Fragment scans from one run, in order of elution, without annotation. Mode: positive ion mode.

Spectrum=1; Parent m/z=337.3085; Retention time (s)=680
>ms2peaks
335.2837,0.08
335.2164,0.05
319.1225,0.08
317.2922,0.07
299.2982,0.07
298.6947,0.06
298.3140,1.00
296.1897,0.06
282.1276,0.05
266.8628,0.07
256.0097,0.05
218.8693,0.06
217.0748,0.07
207.9791,0.06
194.0562,0.06
183.0135,0.08
141.1340,0.09
141.0867,0.09
114.9710,0.06

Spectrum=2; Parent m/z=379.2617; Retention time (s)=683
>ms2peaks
379.2665,1.00
377.2977,0.23
377.2685,0.23
377.1072,0.03
375.6996,0.02
337.3112,0.04
328.1747,0.05
238.2854,0.07
234.1251,0.04
224.1062,0.05
185.0121,0.04
177.0735,0.06
174.9866,0.03
173.0056,0.05
148.9753,0.03
132.0935,0.04
124.0530,0.04
85.1028,0.03

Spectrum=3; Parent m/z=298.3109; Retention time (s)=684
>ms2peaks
298.3096,1.00
296.2964,0.02
269.0001,0.02
216.1165,0.02
141.1306,0.04
135.0959,0.03
123.1191,0.02
118.0493,0.02
114.0926,0.03

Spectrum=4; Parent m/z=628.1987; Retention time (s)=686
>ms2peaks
446.1216,0.13
445.1207,0.26
373.0932,0.17
372.1001,0.34
371.1031,1.00
359.0271,0.19
357.0690,0.07
356.0799,0.11
355.0701,0.71
300.0632,0.11
299.0628,0.48
297.0845,0.18
286.0149,0.10
285.0110,0.26
283.0294,0.07
281.0544,0.13
267.0004,0.14
226.0454,0.10
225.0435,0.35
224.0598,0.11
223.0639,0.37
209.0096,0.08

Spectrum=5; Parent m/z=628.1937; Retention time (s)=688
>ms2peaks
445.1232,0.23
429.0909,0.09
373.1009,0.25
372.1005,0.25
371.1010,1.00
359.0291,0.08
357.0649,0.12
356.0688,0.20
355.0694,0.51
300.0626,0.21
299.0584,0.31
297.0818,0.10
286.0131,0.12
285.0096,0.27
283.0261,0.08
281.0537,0.16
266.9979,0.10
226.0418,0.09
225.0430,0.20
224.0630,0.12
223.0635,0.50
167.0515,0.08

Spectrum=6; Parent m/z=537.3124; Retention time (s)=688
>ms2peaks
537.3126,1.00
535.3448,0.05
534.3535,0.03
517.0988,0.05
511.3475,0.03
493.4130,0.03
473.4829,0.03
452.2503,0.04
356.0788,0.03
355.1793,0.04
342.2405,0.03
293.2552,0.05
284.2920,0.04
282.2764,0.09
282.2318,0.04
259.1554,0.04
252.2717,0.05
225.1107,0.03
191.0977,0.05
149.1378,0.05
147.0965,0.07
138.0567,0.05

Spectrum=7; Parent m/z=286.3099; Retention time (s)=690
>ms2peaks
286.3095,1.00
284.3018,0.39
284.2129,0.13
263.8914,0.10
233.8949,0.09
226.1497,0.06
183.1752,0.10
166.0926,0.12
150.1404,0.14

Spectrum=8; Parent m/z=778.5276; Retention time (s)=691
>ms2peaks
775.5837,0.03
760.5221,0.04
499.2996,0.04
498.2900,0.23
482.2778,0.11
481.2811,0.27
480.2765,1.00
464.2716,0.03
463.2729,0.10
462.2705,0.39
374.2773,0.03
373.2641,0.03
356.2663,0.03
355.2628,0.10
337.2529,0.07
241.1565,0.03
184.0739,0.40
161.1317,0.04
159.1199,0.03
126.0231,0.34
125.0005,0.03
95.0875,0.04

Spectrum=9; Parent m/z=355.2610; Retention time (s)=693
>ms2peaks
355.2600,1.00
352.9753,0.02
352.0896,0.01
344.8408,0.02
339.2966,0.01
331.9195,0.03
331.2921,0.01
330.8782,0.02
320.1930,0.03
317.2109,0.03
313.2262,0.03
310.0456,0.02
283.1232,0.02
283.0674,0.02
266.2493,0.03
223.0364,0.02
184.0732,0.03
156.0760,0.03
145.1022,0.03
142.0775,0.02
129.0604,0.03
123.1188,0.03

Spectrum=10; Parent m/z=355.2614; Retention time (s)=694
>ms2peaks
355.2602,1.00
353.3542,0.05
353.3020,0.05
313.3192,0.05
312.3167,0.08
310.8133,0.05
309.1148,0.06
309.0597,0.06
308.9016,0.07
305.2402,0.10
296.3394,0.06
265.2542,0.05
218.9206,0.05
215.0159,0.05
204.0404,0.07
179.1087,0.08
173.0462,0.05
157.0903,0.08
157.0357,0.05
113.0731,0.06
88.0766,0.06
86.9911,0.06

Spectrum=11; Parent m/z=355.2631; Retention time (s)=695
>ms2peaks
355.2621,1.00
353.2326,0.13
348.2502,0.06
339.2795,0.05
331.8758,0.07
330.9849,0.05
326.9027,0.05
320.1539,0.06
315.3116,0.03
313.2912,0.06
312.1840,0.04
298.1481,0.05
287.8933,0.05
260.0392,0.06
236.8911,0.06
217.0404,0.05
183.0512,0.07
161.1335,0.05
132.8919,0.04
131.0928,0.06

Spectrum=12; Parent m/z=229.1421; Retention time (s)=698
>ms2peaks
229.1412,1.00
186.9860,0.07
163.9643,0.14
156.9652,0.08
148.0879,0.10
143.9919,0.09
120.0843,0.09
119.9763,0.04

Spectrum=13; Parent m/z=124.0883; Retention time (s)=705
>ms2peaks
124.0882,1.00
96.0446,0.02

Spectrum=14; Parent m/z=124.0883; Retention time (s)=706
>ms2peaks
124.0883,1.00
124.0404,0.26
123.0937,0.19
123.0536,0.08

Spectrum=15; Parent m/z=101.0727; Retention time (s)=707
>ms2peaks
101.0734,1.00
98.0094,0.13
89.0056,0.08

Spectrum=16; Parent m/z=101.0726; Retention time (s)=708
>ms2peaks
101.0725,1.00
100.5591,0.10

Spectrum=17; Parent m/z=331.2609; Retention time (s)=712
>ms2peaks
331.2615,1.00
329.1494,0.12
319.6891,0.07
315.2885,0.06
311.2851,0.05
309.8960,0.07
309.7452,0.07
308.8991,0.05
302.8013,0.05
283.9084,0.15
280.0229,0.06
277.9280,0.08
260.8734,0.06
240.2366,0.08
232.8814,0.08
213.0805,0.06
208.9554,0.05
207.1262,0.05
189.1071,0.06
163.0919,0.07
122.1328,0.06
116.0754,0.05

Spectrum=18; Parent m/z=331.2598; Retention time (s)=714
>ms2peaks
331.2598,1.00
329.1539,0.08
313.9050,0.06
311.0731,0.10
291.9115,0.06
255.8985,0.09
230.0437,0.08
227.8597,0.07
226.0826,0.05
225.1257,0.09
211.0501,0.09
207.1209,0.06
162.9059,0.11
124.1127,0.09
83.0895,0.06

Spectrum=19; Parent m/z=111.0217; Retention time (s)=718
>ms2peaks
109.0198,0.49
107.0259,0.23
106.9010,0.15
106.0168,0.56
101.9501,0.19
101.0133,0.27
100.0137,0.21
99.9980,0.21
98.0104,0.36
97.0129,1.00
94.0016,0.33
88.0039,0.68

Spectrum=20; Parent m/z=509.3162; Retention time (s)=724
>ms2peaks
509.3166,1.00
507.3273,0.08
494.8632,0.07
491.3468,0.11
488.7032,0.10
463.3849,0.08
460.2746,0.12
405.7581,0.12
384.1880,0.08
376.2121,0.11
364.9995,0.12
340.9832,0.08
339.2893,0.08
309.2832,0.12
284.2856,0.08
283.0299,0.09
278.2755,0.08
226.2177,0.08
203.0627,0.10
190.9000,0.09
124.9969,0.12
81.0696,0.09

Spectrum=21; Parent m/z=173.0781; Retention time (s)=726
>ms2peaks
173.0784,1.00
137.9675,0.07
130.0644,0.12
125.1075,0.04
95.0740,0.08

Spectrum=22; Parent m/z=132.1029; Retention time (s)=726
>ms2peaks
132.1027,0.93
121.0240,0.03
115.9640,0.04
109.0152,0.02
107.0162,0.05
89.0034,0.02
88.0081,0.03
87.1029,0.05
86.0988,1.00
85.1172,0.03

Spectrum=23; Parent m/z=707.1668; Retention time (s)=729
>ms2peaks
707.1675,1.00
663.4554,0.17
607.3949,0.16
448.1107,0.14
447.1154,0.15
445.1259,0.12
432.0865,0.10
431.0907,0.26
373.1008,0.12
372.1035,0.13
371.1010,0.10
361.0274,0.22
358.0609,0.10
357.0673,0.10
357.0405,0.09
356.0680,0.25
301.0597,0.12
299.0496,0.12
297.0831,0.10
285.0257,0.10
223.0643,0.18
184.0771,0.14

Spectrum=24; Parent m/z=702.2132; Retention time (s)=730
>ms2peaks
702.2108,0.21
700.5220,0.16
699.5432,0.18
667.1737,0.15
446.1116,0.19
445.1226,0.47
429.0879,0.37
372.1002,0.42
371.1017,0.77
359.0282,0.49
356.0711,0.45
355.0703,1.00
341.0184,0.23
300.0623,0.21
299.0621,0.72
297.0779,0.34
286.0067,0.14
285.0103,0.46
225.0424,0.93
223.0623,0.61
207.0320,0.34
167.0575,0.19

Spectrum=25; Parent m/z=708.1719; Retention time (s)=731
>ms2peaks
708.1682,1.00
706.6260,0.08
706.5594,0.14
706.5298,0.09
705.5743,0.07
663.4584,0.26
551.5212,0.11
551.3305,0.12
376.1179,0.08
374.0955,0.08
373.0968,0.11
371.1003,0.24
357.0735,0.09
356.0692,0.10
355.0684,0.11
301.0631,0.14
300.0594,0.09
287.0042,0.10
286.0108,0.08
225.0575,0.07
223.0614,0.08
184.0722,0.16

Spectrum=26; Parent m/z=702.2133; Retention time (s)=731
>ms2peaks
447.1142,0.17
446.1193,0.19
445.1218,0.71
430.0907,0.16
429.0853,0.29
372.0986,0.45
371.1017,1.00
361.0287,0.22
359.0275,0.27
357.0628,0.21
356.0682,0.27
355.0683,0.62
300.0682,0.18
299.0648,0.63
297.0799,0.31
286.0031,0.15
285.0121,0.28
281.0505,0.16
267.0002,0.16
225.0432,0.29
223.0623,0.68
184.0767,0.15

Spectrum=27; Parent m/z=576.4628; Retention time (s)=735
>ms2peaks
576.4630,1.00
574.5291,0.14
573.4879,0.41
573.3831,0.11
559.5904,0.12
559.4639,0.25
558.4664,0.15
555.5146,0.14
539.5270,0.10
438.3421,0.12
377.3240,0.11
353.2537,0.15
352.2498,0.74
334.2385,0.62
325.2434,0.11
265.2188,0.12
252.2744,0.12
189.2149,0.15
172.1129,0.10
164.9220,0.12
151.0869,0.16
124.0074,0.29

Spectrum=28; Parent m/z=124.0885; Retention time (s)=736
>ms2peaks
124.0885,1.00
119.9600,0.01
116.9744,0.01
115.9727,0.01
84.0599,0.01
83.0633,0.02

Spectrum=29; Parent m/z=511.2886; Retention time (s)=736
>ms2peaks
509.5913,0.15
509.5483,0.35
509.2440,0.12
508.5410,0.49
469.7280,0.08
385.3458,0.07
375.2435,0.07
369.3411,0.06
326.3435,0.05
297.9983,0.06
256.2604,0.10
250.2486,0.08
243.2038,0.06
175.1484,0.09
161.1351,0.05
158.9601,0.08
151.9936,0.06
144.9301,0.06
142.9394,1.00
142.0343,0.10
115.9648,0.05
75.0477,0.07

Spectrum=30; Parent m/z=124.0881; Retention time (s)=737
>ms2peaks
124.0878,1.00
122.0615,0.01
107.0578,0.01
83.0644,0.01

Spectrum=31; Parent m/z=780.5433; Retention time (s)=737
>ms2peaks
780.5400,0.09
777.5391,0.03
693.9677,0.04
499.3020,0.03
498.2874,0.11
481.2888,0.09
480.2804,0.33
464.2719,0.04
463.2635,0.04
462.2639,0.30
337.2531,0.10
314.1486,0.03
227.1420,0.04
209.0618,0.03
208.0639,0.05
201.1696,0.03
199.1486,0.04
184.0739,1.00
173.1316,0.04
161.1332,0.07
126.0232,0.13
125.0008,0.07

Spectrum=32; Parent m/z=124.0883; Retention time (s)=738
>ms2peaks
124.0874,1.00
83.0646,0.02

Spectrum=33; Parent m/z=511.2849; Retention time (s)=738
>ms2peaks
509.5540,0.42
509.3608,0.12
508.6528,0.09
508.6179,0.07
508.5498,1.00
508.4975,0.06
505.5789,0.08
432.8067,0.06
351.2320,0.06
339.2935,0.09
321.2151,0.10
285.2829,0.07
283.2675,0.08
283.2096,0.09
249.1137,0.10
224.2374,0.10
221.0846,0.12
206.0720,0.06
160.9387,0.11
152.1344,0.06
142.9409,0.61
113.1369,0.10

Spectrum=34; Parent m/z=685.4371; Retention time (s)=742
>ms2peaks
685.4354,1.00
683.5466,0.03
683.4794,0.02
669.6548,0.01
568.5683,0.01
462.2701,0.02
394.0864,0.02
379.2934,0.02
359.0272,0.02
355.0692,0.02
346.1508,0.01
325.2702,0.01
299.0468,0.01
273.2198,0.01
229.9032,0.01
209.0228,0.02
199.0901,0.01
186.0757,0.01
184.0750,0.41
125.0025,0.01
123.1180,0.01
86.1006,0.01

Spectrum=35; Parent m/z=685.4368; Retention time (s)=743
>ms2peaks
685.4382,1.00
683.5372,0.05
682.5602,0.03
621.7841,0.01
573.5261,0.01
547.5035,0.01
543.8988,0.01
465.9289,0.02
430.0754,0.01
384.7572,0.02
378.2753,0.01
331.2911,0.01
311.2688,0.02
307.2719,0.01
208.9711,0.01
185.0756,0.02
184.0747,0.30
167.1803,0.01
140.1222,0.01
121.1039,0.02
119.0845,0.01
104.1080,0.01

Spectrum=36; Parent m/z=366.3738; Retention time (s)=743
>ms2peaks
366.3692,1.00
355.1263,0.06
350.3520,0.11
343.2498,0.06
297.2953,0.05
284.2937,0.06
254.2556,0.10
184.1699,0.08
179.1160,0.08
161.1288,0.06
149.9876,0.07
140.0656,0.06
125.1325,0.06
125.0922,0.12
124.1227,0.08
121.1047,0.05
109.0947,0.06
108.0962,0.05
101.0869,0.07
86.0603,0.05
83.0847,0.06
81.0454,0.07

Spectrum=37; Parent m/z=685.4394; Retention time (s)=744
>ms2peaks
685.4372,1.00
683.5541,0.04
682.6709,0.01
682.5386,0.02
671.5481,0.02
665.1678,0.02
651.5911,0.01
625.1094,0.02
542.7822,0.02
469.3683,0.02
445.1180,0.02
390.2760,0.02
378.2618,0.01
311.2557,0.02
252.0675,0.01
243.1924,0.02
204.0865,0.01
192.0179,0.02
184.0746,0.23
160.0416,0.02
137.0189,0.01
124.9978,0.04

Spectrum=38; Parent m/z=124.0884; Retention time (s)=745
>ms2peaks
124.0880,1.00
83.0616,0.02
78.0372,0.02

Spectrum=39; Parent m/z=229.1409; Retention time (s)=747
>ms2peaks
229.1432,1.00
186.9757,0.09
184.8860,0.06
172.1236,0.09
150.0700,0.12
143.0613,0.09

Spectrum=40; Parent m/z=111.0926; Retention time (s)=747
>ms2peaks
111.0910,0.24
109.0173,0.15
107.0098,0.15
106.0188,0.66
99.8756,0.11
99.0301,0.08
97.0126,1.00
88.0064,0.39

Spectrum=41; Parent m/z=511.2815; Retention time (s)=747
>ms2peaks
511.2871,0.16
509.5464,0.34
509.3810,0.08
509.3260,0.07
508.5463,0.82
499.7903,0.06
490.4562,0.13
473.4595,0.06
359.9899,0.06
339.1583,0.06
300.2905,0.05
285.2996,0.05
264.2702,0.07
256.2648,0.09
237.2418,0.07
221.0889,0.08
160.9511,0.10
144.9933,0.06
144.9395,0.06
142.9397,1.00
137.9984,0.10
93.0720,0.06

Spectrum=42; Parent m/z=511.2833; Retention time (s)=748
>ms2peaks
511.2789,0.22
509.5479,0.30
509.5002,0.05
509.3370,0.05
508.5433,0.60
491.4718,0.04
490.4605,0.09
479.3609,0.05
339.1086,0.06
264.2676,0.09
262.2536,0.04
256.2519,0.07
249.0495,0.05
237.1159,0.06
236.2351,0.06
227.1310,0.05
217.1685,0.05
205.1953,0.05
184.0708,0.06
142.9400,1.00
142.8983,0.04
142.0336,0.08

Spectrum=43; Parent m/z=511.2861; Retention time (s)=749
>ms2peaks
509.5533,0.25
508.5469,0.51
508.4944,0.06
490.4669,0.06
472.3584,0.04
462.1011,0.06
435.8176,0.05
424.1067,0.04
405.1257,0.04
394.9976,0.05
339.2942,0.11
300.2963,0.05
285.2966,0.07
265.1377,0.04
255.2109,0.04
250.2473,0.05
228.0490,0.04
208.2072,0.04
160.9452,0.04
144.9367,0.08
142.9392,1.00
123.1166,0.04

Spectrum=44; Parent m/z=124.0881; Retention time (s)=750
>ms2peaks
124.0879,1.00
83.0630,0.01

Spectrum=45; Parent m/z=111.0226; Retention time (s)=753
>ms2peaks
109.0220,0.19
107.0190,0.26
106.0175,0.86
100.0169,0.23
98.0102,0.70
97.0115,1.00
89.0071,0.21
88.0079,0.76

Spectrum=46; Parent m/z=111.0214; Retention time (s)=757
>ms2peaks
109.0239,0.27
107.0153,0.28
106.0172,0.46
105.9518,0.14
100.0117,0.44
98.0105,0.33
97.9411,0.16
97.0095,1.00
88.0078,0.65

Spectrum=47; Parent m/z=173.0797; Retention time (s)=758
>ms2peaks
173.0767,1.00
146.0601,0.06
144.1079,0.08
131.0624,0.10
130.0595,0.09
126.0898,0.09
99.0832,0.08
95.0631,0.11

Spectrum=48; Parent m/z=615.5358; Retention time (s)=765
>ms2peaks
615.5278,1.00
613.6921,0.03
613.5131,0.22
613.3998,0.05
613.3518,0.03
612.5038,0.06
600.4705,0.08
600.4003,0.03
586.4294,0.02
571.5032,0.02
547.0126,0.02
473.3919,0.10
444.3951,0.02
384.2841,0.03
359.2130,0.02
334.2353,0.03
300.2833,0.03
281.2537,0.02
223.1360,0.07
121.1030,0.03
115.0857,0.02
97.1041,0.04

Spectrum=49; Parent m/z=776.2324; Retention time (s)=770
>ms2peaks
776.2411,0.26
503.1064,0.18
446.1196,0.32
445.1180,0.49
429.0899,0.30
415.0329,0.19
389.1061,0.29
372.1064,0.38
371.1016,0.90
361.0246,0.17
359.0250,0.41
357.0691,0.18
356.0691,0.18
355.0696,1.00
299.0611,0.76
297.0801,0.18
285.0105,0.42
281.0512,0.19
225.0442,0.34
223.0641,0.33
184.0748,0.97
167.0567,0.27

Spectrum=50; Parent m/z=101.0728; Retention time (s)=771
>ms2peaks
101.0728,1.00
88.9986,0.12

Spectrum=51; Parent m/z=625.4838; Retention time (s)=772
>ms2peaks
625.4789,1.00
623.4619,0.06
622.4394,0.03
622.0228,0.06
616.7272,0.03
610.4869,0.04
609.4814,0.03
583.0621,0.03
491.4175,0.03
413.3163,0.03
341.0204,0.03
330.2548,0.03
325.2796,0.03
308.2900,0.03
303.0206,0.03
296.3321,0.03
284.2451,0.03
248.9775,0.03
244.9354,0.03
219.0356,0.03
139.1116,0.03
98.1091,0.03

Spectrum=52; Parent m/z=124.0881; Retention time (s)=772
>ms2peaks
124.0882,1.00
121.9594,0.01
83.0660,0.01
82.0686,0.01

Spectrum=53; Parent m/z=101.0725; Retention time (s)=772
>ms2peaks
101.0730,1.00
77.7927,0.03

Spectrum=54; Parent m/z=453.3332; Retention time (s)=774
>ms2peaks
453.3372,0.87
451.5265,0.05
435.3624,0.04
399.7516,0.06
387.3614,0.03
385.9745,0.03
382.3586,0.05
344.1809,0.05
302.8253,0.04
287.1853,0.04
262.7913,0.04
234.9155,0.03
227.1278,0.04
205.0388,0.05
188.0339,0.04
187.0362,1.00
183.0404,0.03
151.9859,0.04
101.0569,0.04
85.1059,0.08
81.0734,0.06

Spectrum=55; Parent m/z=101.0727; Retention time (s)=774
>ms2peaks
101.0717,1.00
99.0070,0.04

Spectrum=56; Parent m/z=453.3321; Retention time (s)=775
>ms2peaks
453.3365,1.00
451.3788,0.04
451.3292,0.03
434.1034,0.02
433.8706,0.05
365.1698,0.03
355.1104,0.02
350.3669,0.03
330.2006,0.05
284.8147,0.02
240.2623,0.03
206.0488,0.05
205.0494,0.09
204.0006,0.03
189.0425,0.03
188.0404,0.07
187.0367,0.84
98.9861,0.04

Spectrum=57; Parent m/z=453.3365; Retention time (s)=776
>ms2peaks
453.3330,1.00
451.4162,0.02
451.1928,0.01
450.4700,0.02
405.2859,0.02
388.9762,0.01
352.8040,0.02
352.3895,0.02
317.1361,0.02
261.8497,0.01
244.8107,0.02
219.0467,0.01
214.7715,0.01
205.0493,0.03
197.0801,0.02
188.0463,0.03
187.0362,0.43
187.0009,0.02
181.0934,0.01
161.1339,0.02
148.9375,0.02
123.0483,0.02

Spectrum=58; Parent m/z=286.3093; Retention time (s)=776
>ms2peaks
286.3089,1.00
284.1015,0.07
281.9002,0.15
262.8946,0.11
262.2818,0.04
261.8987,0.22
258.8979,0.10
256.8923,0.12
253.0739,0.07
244.8779,0.07
243.8809,0.10
238.8862,0.10
234.8997,0.10
233.9028,0.18
228.8930,0.20
220.8521,0.09
196.8710,0.10
194.8657,0.12
192.8705,0.11
133.9763,0.12
86.1099,0.12

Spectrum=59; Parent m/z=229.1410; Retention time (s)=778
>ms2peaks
229.1409,1.00
214.1340,0.04
212.1833,0.06
190.9061,0.05
184.8871,0.06
163.9650,0.06
149.1000,0.08
149.0767,0.08
144.0836,0.06
119.9758,0.05

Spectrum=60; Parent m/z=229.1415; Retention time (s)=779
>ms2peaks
229.1403,1.00
190.1004,0.07
165.9609,0.06
148.0787,0.08

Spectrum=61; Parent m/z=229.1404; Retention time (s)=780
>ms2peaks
229.1433,1.00
190.1322,0.07
189.1136,0.09
186.0248,0.08
181.9836,0.14
173.0798,0.11
118.1278,0.09
116.0763,0.09
108.1000,0.05

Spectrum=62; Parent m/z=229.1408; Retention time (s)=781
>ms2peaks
229.1409,1.00
212.1362,0.11
184.8904,0.11
181.9770,0.11
162.9077,0.10
146.9111,0.11
90.9777,0.13
82.9444,0.09

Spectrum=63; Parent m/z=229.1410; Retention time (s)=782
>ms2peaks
229.1379,1.00
212.1284,0.06
205.9961,0.06
190.0895,0.06
184.8904,0.07
163.9660,0.11
145.0759,0.07
95.9480,0.04

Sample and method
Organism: Mus musculus
Instrument: maXis
Sample: time: 11 months; material: feces; genotype: Cd8a knockout; strain: C57Bl/6; antibiotics: none; method: reverse phase C18, ESI positive, maXis Impact HD; extract: ethanol-water (9:1); health: SI, NASH, obese, CD8KO; treatment: high-fat diet
Study: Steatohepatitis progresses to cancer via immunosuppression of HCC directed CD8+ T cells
